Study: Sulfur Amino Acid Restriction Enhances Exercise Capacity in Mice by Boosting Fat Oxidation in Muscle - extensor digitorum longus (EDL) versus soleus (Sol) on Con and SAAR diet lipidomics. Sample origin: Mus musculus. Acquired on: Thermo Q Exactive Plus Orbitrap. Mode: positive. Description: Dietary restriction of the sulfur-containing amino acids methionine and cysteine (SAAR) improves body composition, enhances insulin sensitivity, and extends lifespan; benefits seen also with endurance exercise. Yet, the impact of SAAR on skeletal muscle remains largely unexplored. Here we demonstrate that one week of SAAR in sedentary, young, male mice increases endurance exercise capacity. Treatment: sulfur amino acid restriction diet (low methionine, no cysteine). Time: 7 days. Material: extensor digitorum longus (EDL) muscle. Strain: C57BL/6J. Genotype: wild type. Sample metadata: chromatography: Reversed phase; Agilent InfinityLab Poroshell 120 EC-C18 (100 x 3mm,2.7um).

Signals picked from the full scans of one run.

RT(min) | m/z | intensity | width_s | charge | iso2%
6.61 | 594.312 | 8.7e5 | 38 | - | -
6.61 | 547.215 | 8.7e5 | 8 | - | -
6.61 | 380.227 | 8.4e5 | 21 | - | -
6.61 | 662.411 | 8.1e5 | 56 | - | -
6.61 | 668.385 | 8.0e5 | 49 | - | -
6.61 | 684.380 | 7.9e5 | 35 | - | -
6.61 | 721.361 | 7.6e5 | 21 | - | -
6.61 | 449.257 | 7.5e5 | 28 | - | -
6.61 | 652.390 | 7.5e5 | 53 | - | -
6.61 | 504.353 | 7.0e5 | 52 | - | -
6.61 | 684.416 | 6.7e5 | 32 | - | -
6.61 | 263.164 | 6.6e5 | 49 | - | -
6.61 | 708.379 | 6.4e5 | 35 | - | -
6.61 | 752.442 | 6.0e5 | 59 | - | -
6.61 | 708.416 | 5.3e5 | 65 | - | -
6.61 | 499.289 | 4.9e5 | 11 | - | -
6.61 | 620.400 | 4.8e5 | 26 | - | -
6.61 | 549.347 | 4.6e5 | 38 | - | -
6.63 | 638.338 | 1.8e6 | 33 | 1 | -
6.63 | 382.243 | 1.7e6 | 11 | 1 | -
6.63 | 552.301 | 1.6e6 | 29 | - | -
6.63 | 464.249 | 1.5e6 | 31 | - | -
6.63 | 578.317 | 1.5e6 | 28 | - | -
6.63 | 536.306 | 1.5e6 | 35 | - | -
6.63 | 504.280 | 1.4e6 | 28 | - | -
6.63 | 430.279 | 1.3e6 | 43 | - | -
6.63 | 610.343 | 1.3e6 | 35 | - | -
6.63 | 530.332 | 1.3e6 | 43 | - | -
6.63 | 620.364 | 1.2e6 | 47 | - | -
6.63 | 793.382 | 1.1e6 | 14 | - | -
6.63 | 309.206 | 1.1e6 | 67 | - | -
6.63 | 920.506 | 1.0e6 | 14 | - | -
6.63 | 378.248 | 1.0e6 | 10 | - | -
6.63 | 650.374 | 9.7e5 | 49 | - | -
6.63 | 560.342 | 9.4e5 | 43 | - | -
6.63 | 386.289 | 9.3e5 | 45 | - | -
6.63 | 520.275 | 8.8e5 | 31 | - | -
6.63 | 384.274 | 8.8e5 | 33 | - | -
6.63 | 694.400 | 8.1e5 | 50 | - | -
6.63 | 830.474 | 8.0e5 | 29 | - | -
6.63 | 867.419 | 7.4e5 | 10 | - | -
6.63 | 784.432 | 7.4e5 | 35 | - | -
6.63 | 661.304 | 7.3e5 | 18 | - | -
6.63 | 398.253 | 7.2e5 | 15 | - | -
6.63 | 428.264 | 6.9e5 | 40 | - | -
6.63 | 483.256 | 6.9e5 | 15 | - | -
6.63 | 654.333 | 6.9e5 | 38 | - | -
6.63 | 634.343 | 6.8e5 | 33 | - | -
6.63 | 576.301 | 6.2e5 | 25 | - | -
6.63 | 432.222 | 6.2e5 | 12 | - | -
6.63 | 572.379 | 6.1e5 | 75 | - | -
6.63 | 724.448 | 6.0e5 | 50 | - | -
6.63 | 585.288 | 5.9e5 | 24 | - | -
6.63 | 648.358 | 5.8e5 | 29 | - | -
6.63 | 623.347 | 5.7e5 | 33 | - | -
6.63 | 399.237 | 5.4e5 | 29 | - | -
6.63 | 421.262 | 5.3e5 | 8 | - | -
6.63 | 782.416 | 5.3e5 | 17 | - | -
6.63 | 367.247 | 5.3e5 | 43 | - | -
6.63 | 814.443 | 5.3e5 | 22 | - | -
6.63 | 650.338 | 5.1e5 | 26 | - | -
6.63 | 353.196 | 4.8e5 | 8 | - | -
6.63 | 297.169 | 4.2e5 | 11 | - | -
6.66 | 696.380 | 1.7e6 | 38 | 1 | -
6.66 | 493.283 | 1.6e6 | 22 | - | -
6.66 | 636.358 | 1.5e6 | 28 | - | -
6.66 | 680.385 | 1.5e6 | 53 | - | -
6.66 | 573.288 | 1.5e6 | 26 | - | -
6.66 | 562.322 | 1.5e6 | 35 | - | -
6.66 | 344.243 | 1.4e6 | 10 | - | -
6.66 | 712.375 | 1.3e6 | 33 | - | -
6.66 | 342.227 | 1.3e6 | 15 | - | -
6.66 | 488.285 | 1.3e6 | 38 | - | -
6.66 | 504.316 | 1.3e6 | 54 | - | -
6.66 | 398.290 | 1.2e6 | 24 | - | -
6.66 | 770.417 | 1.2e6 | 39 | 1 | -
6.66 | 400.305 | 1.0e6 | 19 | - | -
6.66 | 580.296 | 1.0e6 | 31 | - | -
6.66 | 498.342 | 1.0e6 | 26 | - | -
6.66 | 629.314 | 1.0e6 | 24 | - | -
6.66 | 506.259 | 9.9e5 | 26 | - | -
6.66 | 367.211 | 9.8e5 | 28 | - | -
6.66 | 786.411 | 9.8e5 | 29 | - | -
6.66 | 515.285 | 9.3e5 | 12 | - | -
6.66 | 703.351 | 9.0e5 | 29 | - | -
6.66 | 344.206 | 8.5e5 | 24 | - | -
6.66 | 341.195 | 8.2e5 | 39 | - | -
6.66 | 530.296 | 7.2e5 | 21 | - | -
6.66 | 618.348 | 6.9e5 | 33 | - | -
6.66 | 768.437 | 6.9e5 | 42 | - | -
6.66 | 381.226 | 6.7e5 | 26 | - | -
6.66 | 279.159 | 6.5e5 | 21 | - | -
6.66 | 860.448 | 6.4e5 | 11 | - | -
6.66 | 918.490 | 6.0e5 | 19 | - | -
6.66 | 602.353 | 6.0e5 | 46 | - | -
6.66 | 456.258 | 5.7e5 | 7 | - | -
6.66 | 514.301 | 5.4e5 | 17 | - | -
6.66 | 842.474 | 5.3e5 | 14 | - | -
6.66 | 550.286 | 5.2e5 | 52 | - | -
6.66 | 383.206 | 5.1e5 | 11 | - | -
6.68 | 424.305 | 1.8e6 | 12 | - | -
6.68 | 420.222 | 1.8e6 | 17 | - | -
6.68 | 446.274 | 1.7e6 | 38 | - | -
6.68 | 590.353 | 1.6e6 | 31 | 1 | -
6.68 | 472.327 | 1.6e6 | 32 | - | -
6.68 | 524.270 | 1.6e6 | 12 | - | -
6.68 | 367.172 | 1.5e6 | 10 | - | -
6.68 | 364.232 | 1.4e6 | 17 | - | -
6.68 | 499.251 | 1.4e6 | 25 | - | -
6.68 | 293.174 | 1.4e6 | 26 | - | -
6.68 | 404.227 | 1.3e6 | 14 | - | -
6.68 | 719.345 | 1.3e6 | 17 | - | -
6.68 | 369.227 | 1.3e6 | 19 | - | -
6.68 | 664.390 | 1.3e6 | 45 | - | -
6.68 | 546.327 | 1.2e6 | 49 | - | -
6.68 | 592.332 | 1.1e6 | 38 | - | -
6.68 | 699.399 | 1.1e6 | 25 | - | -
6.68 | 486.306 | 1.1e6 | 39 | - | -
6.68 | 571.272 | 1.0e6 | 35 | - | -
6.68 | 412.305 | 1.0e6 | 21 | - | -
6.68 | 279.195 | 9.8e5 | 49 | - | -
6.68 | 385.221 | 9.7e5 | 22 | - | -
6.68 | 502.301 | 9.5e5 | 42 | - | -
6.68 | 281.174 | 9.3e5 | 22 | - | -
6.68 | 388.232 | 9.2e5 | 32 | - | -
6.68 | 473.178 | 9.1e5 | 8 | - | -
6.68 | 327.216 | 8.5e5 | 11 | - | -
6.68 | 323.185 | 8.5e5 | 33 | - | -
6.68 | 321.206 | 8.4e5 | 26 | - | -
6.68 | 390.212 | 8.4e5 | 18 | - | -
6.68 | 555.277 | 8.3e5 | 31 | - | -
6.68 | 400.232 | 8.0e5 | 26 | - | -
6.68 | 425.253 | 8.0e5 | 28 | - | -
6.68 | 396.274 | 7.8e5 | 10 | - | -
6.68 | 450.321 | 7.8e5 | 10 | - | -
6.68 | 620.327 | 7.8e5 | 28 | - | -
6.68 | 401.216 | 7.7e5 | 10 | - | -
6.68 | 444.259 | 7.7e5 | 24 | - | -
6.68 | 523.331 | 7.5e5 | 8 | - | -
6.68 | 416.227 | 7.4e5 | 25 | - | -
6.68 | 441.248 | 7.2e5 | 24 | - | -
6.68 | 330.227 | 7.2e5 | 26 | - | -
6.68 | 724.411 | 7.1e5 | 49 | - | -
6.68 | 460.254 | 7.0e5 | 32 | - | -
6.68 | 557.293 | 6.9e5 | 18 | - | -
6.68 | 588.337 | 6.6e5 | 21 | - | -
6.68 | 692.385 | 6.3e5 | 46 | - | -
6.68 | 358.258 | 6.2e5 | 22 | - | -
6.68 | 476.249 | 6.2e5 | 7 | - | -
6.68 | 410.290 | 6.1e5 | 32 | - | -
6.68 | 305.174 | 5.9e5 | 8 | - | -
6.68 | 265.143 | 5.9e5 | 15 | - | -
6.68 | 420.295 | 5.7e5 | 31 | - | -
6.68 | 412.269 | 5.4e5 | 38 | - | -
6.68 | 481.240 | 5.4e5 | 22 | - | -
6.68 | 766.422 | 5.2e5 | 35 | - | -
6.68 | 586.358 | 5.1e5 | 26 | - | -
6.68 | 544.311 | 5.1e5 | 14 | - | -
6.68 | 558.327 | 4.8e5 | 33 | - | -
6.68 | 397.221 | 4.8e5 | 17 | - | -
6.68 | 319.190 | 4.8e5 | 38 | - | -
6.68 | 498.306 | 4.7e5 | 17 | - | -
6.68 | 339.180 | 4.6e5 | 29 | - | -
6.70 | 376.232 | 1.9e6 | 32 | - | -
6.70 | 606.348 | 1.8e6 | 36 | 1 | -
6.70 | 414.284 | 1.6e6 | 19 | - | -
6.70 | 309.169 | 1.4e6 | 17 | - | -
6.70 | 474.269 | 1.4e6 | 19 | - | -
6.70 | 351.216 | 1.4e6 | 29 | - | -
6.70 | 430.243 | 1.4e6 | 12 | - | -
6.70 | 307.190 | 1.3e6 | 22 | - | -
6.70 | 472.290 | 1.3e6 | 33 | - | -
6.70 | 574.358 | 1.2e6 | 64 | - | -
6.70 | 275.164 | 1.2e6 | 17 | - | -
6.70 | 442.280 | 1.1e6 | 18 | - | -
6.70 | 358.222 | 1.1e6 | 31 | - | -
6.70 | 608.328 | 1.1e6 | 40 | - | -
6.70 | 293.211 | 1.1e6 | 43 | - | -
6.70 | 345.190 | 1.0e6 | 8 | - | -
6.70 | 372.274 | 9.9e5 | 18 | - | -
6.70 | 844.453 | 9.6e5 | 31 | - | -
6.70 | 304.211 | 9.3e5 | 8 | - | -
6.70 | 327.180 | 9.2e5 | 15 | - | -
6.70 | 576.337 | 8.8e5 | 39 | - | -
6.70 | 370.258 | 8.8e5 | 18 | - | -
6.70 | 414.248 | 8.7e5 | 22 | - | -
6.70 | 604.332 | 8.4e5 | 28 | - | -
6.70 | 337.200 | 8.3e5 | 22 | - | -
6.70 | 824.390 | 7.8e5 | 10 | - | -
6.70 | 740.406 | 7.8e5 | 31 | - | -
6.70 | 339.216 | 7.3e5 | 32 | - | -
6.70 | 349.200 | 7.1e5 | 35 | - | -
6.70 | 646.379 | 7.1e5 | 45 | - | -
6.70 | 303.195 | 7.0e5 | 77 | - | -
6.70 | 497.235 | 7.0e5 | 26 | - | -
6.70 | 426.285 | 6.6e5 | 56 | - | -
6.70 | 560.306 | 6.5e5 | 28 | - | -
6.70 | 613.319 | 6.1e5 | 21 | - | -
6.70 | 546.291 | 6.1e5 | 14 | - | -
6.70 | 631.330 | 5.8e5 | 22 | - | -
6.70 | 687.356 | 5.4e5 | 21 | - | -
6.70 | 271.154 | 5.3e5 | 7 | - | -
6.70 | 356.279 | 4.9e5 | 14 | - | -
6.70 | 742.422 | 4.7e5 | 43 | - | -
6.70 | 738.390 | 4.5e5 | 33 | - | -
6.73 | 388.269 | 1.8e6 | 25 | - | -
6.73 | 488.321 | 1.7e6 | 21 | - | -
6.73 | 490.264 | 1.6e6 | 17 | - | -
6.73 | 500.322 | 1.5e6 | 39 | - | -
6.73 | 514.337 | 1.2e6 | 26 | - | -
6.73 | 534.291 | 1.1e6 | 17 | - | -
6.73 | 374.217 | 1.1e6 | 25 | - | -
6.73 | 518.296 | 9.5e5 | 26 | - | -
6.73 | 678.369 | 9.3e5 | 24 | - | -
6.73 | 470.311 | 8.9e5 | 38 | - | -
6.73 | 544.348 | 8.9e5 | 47 | - | -
6.73 | 426.321 | 8.4e5 | 36 | - | -
6.73 | 587.267 | 8.2e5 | 25 | - | -
6.73 | 291.195 | 7.5e5 | 75 | - | -
6.73 | 736.411 | 7.3e5 | 40 | - | -
6.73 | 777.387 | 7.3e5 | 26 | - | -
6.73 | 826.443 | 7.2e5 | 36 | - | -
6.73 | 662.374 | 7.1e5 | 40 | - | -
6.73 | 830.438 | 6.8e5 | 14 | - | -
6.73 | 253.143 | 6.5e5 | 17 | - | -
6.73 | 454.316 | 6.5e5 | 39 | - | -
6.73 | 446.238 | 6.4e5 | 31 | - | -
6.73 | 698.359 | 6.2e5 | 11 | - | -
6.73 | 664.354 | 4.9e5 | 31 | - | -
6.73 | 539.282 | 4.6e5 | 25 | - | -
6.75 | 622.343 | 1.8e6 | 39 | - | -
6.75 | 416.300 | 1.8e6 | 28 | - | -
6.75 | 516.316 | 1.6e6 | 21 | - | -
6.75 | 532.311 | 1.5e6 | 35 | 1 | -
6.75 | 446.311 | 1.3e6 | 38 | - | -
6.75 | 516.353 | 1.2e6 | 50 | - | -
6.75 | 752.406 | 1.1e6 | 29 | - | -
6.75 | 468.331 | 9.9e5 | 18 | - | -
6.75 | 251.127 | 9.8e5 | 13 | - | -
6.75 | 486.342 | 9.6e5 | 57 | - | -
6.75 | 440.300 | 9.6e5 | 21 | - | -
6.75 | 251.200 | 8.7e5 | 64 | - | -
6.75 | 329.174 | 8.3e5 | 10 | - | -
6.75 | 842.437 | 7.8e5 | 19 | - | -
6.75 | 634.379 | 7.1e5 | 53 | - | -
6.75 | 528.353 | 7.1e5 | 54 | - | -
6.75 | 572.343 | 6.2e5 | 28 | - | -
6.75 | 438.321 | 6.0e5 | 18 | - | -
6.75 | 269.174 | 6.0e5 | 8 | - | -
6.75 | 482.347 | 5.7e5 | 49 | - | -
6.75 | 512.321 | 5.4e5 | 21 | - | -
6.75 | 630.384 | 5.2e5 | 42 | - | -
6.75 | 391.208 | 4.6e5 | 10 | - | -
6.77 | 462.269 | 1.5e6 | 19 | - | -
6.77 | 458.274 | 1.4e6 | 22 | - | -
6.77 | 456.331 | 1.3e6 | 29 | - | -
6.77 | 325.237 | 1.3e6 | 10 | - | -
6.77 | 456.295 | 1.1e6 | 42 | - | -
6.77 | 738.427 | 1.1e6 | 46 | - | -
6.77 | 311.221 | 9.7e5 | 25 | - | -
6.77 | 756.401 | 9.3e5 | 19 | - | -
6.77 | 666.369 | 9.3e5 | 42 | - | -
6.77 | 398.326 | 8.8e5 | 10 | - | -
6.77 | 768.401 | 8.1e5 | 29 | - | -
6.77 | 618.384 | 6.0e5 | 57 | - | -
6.77 | 365.232 | 6.0e5 | 31 | - | -
6.77 | 384.310 | 5.8e5 | 13 | - | -
6.77 | 722.396 | 5.8e5 | 32 | - | -
6.77 | 528.316 | 5.4e5 | 12 | - | -
6.77 | 720.349 | 5.4e5 | 8 | - | -
6.77 | 326.196 | 5.2e5 | 10 | - | -
6.77 | 690.406 | 5.0e5 | 33 | - | -
6.77 | 556.348 | 4.4e5 | 35 | - | -
6.77 | 761.393 | 3.8e5 | 15 | - | -
6.79 | 645.309 | 1.3e6 | 22 | 1 | -
6.79 | 682.364 | 1.0e6 | 38 | - | -
6.79 | 316.248 | 8.0e5 | 8 | - | -
6.79 | 353.232 | 7.9e5 | 42 | - | -
6.79 | 331.154 | 6.0e5 | 7 | - | -
6.79 | 660.395 | 4.6e5 | 26 | - | -
6.79 | 829.462 | 4.5e5 | 20 | - | -
6.79 | 868.490 | 4.4e5 | 42 | - | -
6.82 | 320.206 | 1.7e6 | 8 | - | -
6.82 | 722.432 | 1.5e6 | 24 | 1 | -
6.82 | 754.422 | 1.2e6 | 42 | 1 | -
6.82 | 412.342 | 1.0e6 | 13 | - | -
6.82 | 430.316 | 1.0e6 | 32 | - | -
6.82 | 470.347 | 8.4e5 | 67 | - | -
6.82 | 624.322 | 7.8e5 | 25 | - | -
6.82 | 796.469 | 7.2e5 | 33 | - | -
6.82 | 542.369 | 7.0e5 | 53 | - | -
6.82 | 560.379 | 6.7e5 | 68 | - | -
6.82 | 616.405 | 6.5e5 | 45 | - | -
6.82 | 886.500 | 6.4e5 | 25 | - | -
6.82 | 720.416 | 6.3e5 | 54 | - | -
6.82 | 526.374 | 5.4e5 | 59 | - | -
6.82 | 900.480 | 5.3e5 | 28 | - | -
6.82 | 616.463 | 5.3e5 | 11 | - | -
6.82 | 792.364 | 5.1e5 | 7 | - | -
6.82 | 533.352 | 5.0e5 | 21 | - | -
6.82 | 681.389 | 4.8e5 | 46 | - | -
6.82 | 706.401 | 4.8e5 | 32 | - | -
6.82 | 399.141 | 4.7e5 | 8 | - | -
6.82 | 418.222 | 4.7e5 | 10 | - | -
6.82 | 518.369 | 4.6e5 | 39 | - | -
6.82 | 602.390 | 4.5e5 | 43 | - | -
6.82 | 620.400 | 4.5e5 | 38 | - | -
6.82 | 770.453 | 4.4e5 | 8 | - | -
6.82 | 845.456 | 4.2e5 | 11 | - | -
6.82 | 623.383 | 4.2e5 | 17 | - | -
6.82 | 540.353 | 4.1e5 | 7 | - | -
6.82 | 870.505 | 3.9e5 | 25 | - | -
6.84 | 323.221 | 1.8e6 | 17 | - | -
6.84 | 558.363 | 1.0e6 | 40 | - | -
6.84 | 902.495 | 8.5e5 | 29 | - | -
6.84 | 546.364 | 8.3e5 | 56 | - | -
6.84 | 255.122 | 8.2e5 | 8 | - | -
6.84 | 696.416 | 7.6e5 | 56 | - | -
6.84 | 333.167 | 6.9e5 | 10 | - | -
6.84 | 810.448 | 6.4e5 | 36 | - | -
6.84 | 530.369 | 6.4e5 | 78 | - | -
6.84 | 512.358 | 6.0e5 | 26 | - | -
6.84 | 514.374 | 5.7e5 | 64 | - | -
6.84 | 780.474 | 5.2e5 | 28 | - | -
6.84 | 704.421 | 5.0e5 | 32 | - | -
6.84 | 634.416 | 4.8e5 | 38 | - | -
6.84 | 780.438 | 4.4e5 | 35 | - | -
6.84 | 796.433 | 4.4e5 | 45 | - | -
6.84 | 586.395 | 3.8e5 | 46 | - | -
6.86 | 812.464 | 7.6e5 | 42 | - | -
6.86 | 478.338 | 4.1e5 | 35 | - | -
6.86 | 726.427 | 4.0e5 | 11 | - | -
6.86 | 463.310 | 3.9e5 | 6 | - | -
6.89 | 648.395 | 1.9e6 | 22 | 1 | -
6.89 | 267.195 | 1.2e6 | 32 | - | -
6.89 | 594.348 | 9.8e5 | 56 | - | -
6.89 | 706.437 | 8.7e5 | 33 | - | -
6.89 | 686.395 | 5.5e5 | 8 | - | -
6.89 | 764.443 | 4.7e5 | 29 | - | -
6.89 | 664.427 | 4.3e5 | 25 | - | -
6.89 | 570.348 | 4.2e5 | 20 | - | -
6.89 | 734.432 | 4.1e5 | 31 | - | -
6.89 | 739.431 | 3.8e5 | 33 | - | -
6.89 | 604.406 | 3.6e5 | 39 | - | -
6.91 | 265.216 | 1.5e6 | 21 | - | -
6.91 | 335.221 | 1.2e6 | 71 | - | -
6.91 | 272.128 | 1.2e6 | 8 | - | -
6.91 | 484.327 | 1.2e6 | 40 | - | -
6.91 | 632.400 | 1.0e6 | 36 | - | -
6.91 | 694.364 | 7.7e5 | 40 | - | -
6.91 | 361.201 | 6.2e5 | 8 | - | -
6.91 | 368.279 | 5.1e5 | 13 | - | -
6.91 | 778.458 | 4.6e5 | 46 | - | -
6.91 | 460.305 | 4.0e5 | 6 | - | -
6.91 | 381.263 | 4.0e5 | 26 | - | -
6.91 | 688.426 | 3.9e5 | 38 | - | -
6.91 | 759.377 | 3.8e5 | 21 | - | -
6.91 | 648.432 | 3.7e5 | 39 | - | -
6.91 | 748.448 | 3.5e5 | 13 | - | -
6.91 | 792.438 | 2.8e5 | 13 | - | -
6.93 | 311.200 | 8.7e5 | 10 | - | -
6.93 | 344.279 | 7.9e5 | 10 | - | -
6.93 | 283.226 | 5.6e5 | 20 | - | -
6.93 | 674.505 | 5.6e5 | 11 | - | -
6.93 | 289.180 | 5.3e5 | 50 | - | -
6.93 | 794.453 | 5.1e5 | 46 | - | -
6.93 | 269.175 | 4.8e5 | 22 | - | -
6.93 | 944.507 | 4.3e5 | 14 | - | -
6.93 | 646.416 | 3.9e5 | 43 | - | -
6.93 | 597.937 | 3.8e5 | 15 | - | -
6.93 | 326.196 | 3.6e5 | 6 | - | -
6.93 | 694.437 | 3.3e5 | 14 | - | -
6.96 | 828.459 | 1.1e6 | 35 | - | -
6.96 | 636.395 | 6.1e5 | 63 | - | -
6.96 | 607.389 | 3.2e5 | 13 | - | -
6.96 | 812.428 | 3.1e5 | 7 | - | -
6.96 | 618.421 | 3.1e5 | 46 | - | -
6.98 | 612.359 | 5.0e5 | 15 | - | -
6.98 | 690.442 | 4.7e5 | 32 | - | -
6.98 | 378.248 | 3.8e5 | 8 | - | -
6.98 | 708.453 | 2.9e5 | 17 | - | -
6.98 | 381.227 | 2.7e5 | 21 | - | -
7.00 | 454.352 | 5.5e5 | 64 | - | -
7.00 | 478.280 | 4.8e5 | 14 | - | -
7.00 | 351.253 | 4.6e5 | 60 | - | -
7.00 | 489.225 | 3.7e5 | 13 | - | -
7.00 | 836.500 | 3.7e5 | 32 | - | -
7.00 | 600.411 | 3.5e5 | 52 | - | -
7.00 | 382.331 | 3.3e5 | 7 | - | -
7.00 | 720.453 | 3.3e5 | 20 | - | -
7.00 | 519.336 | 2.9e5 | 8 | - | -
7.00 | 409.294 | 2.7e5 | 67 | - | -
7.00 | 822.485 | 2.3e5 | 7 | - | -
7.03 | 383.279 | 9.2e5 | 11 | - | -
7.03 | 428.337 | 8.2e5 | 64 | - | -
7.03 | 456.368 | 8.1e5 | 14 | - | -
7.03 | 500.358 | 7.9e5 | 77 | - | -
7.03 | 482.384 | 5.2e5 | 11 | - | -
7.03 | 556.384 | 5.1e5 | 54 | - | -
7.03 | 368.316 | 5.1e5 | 15 | - | -
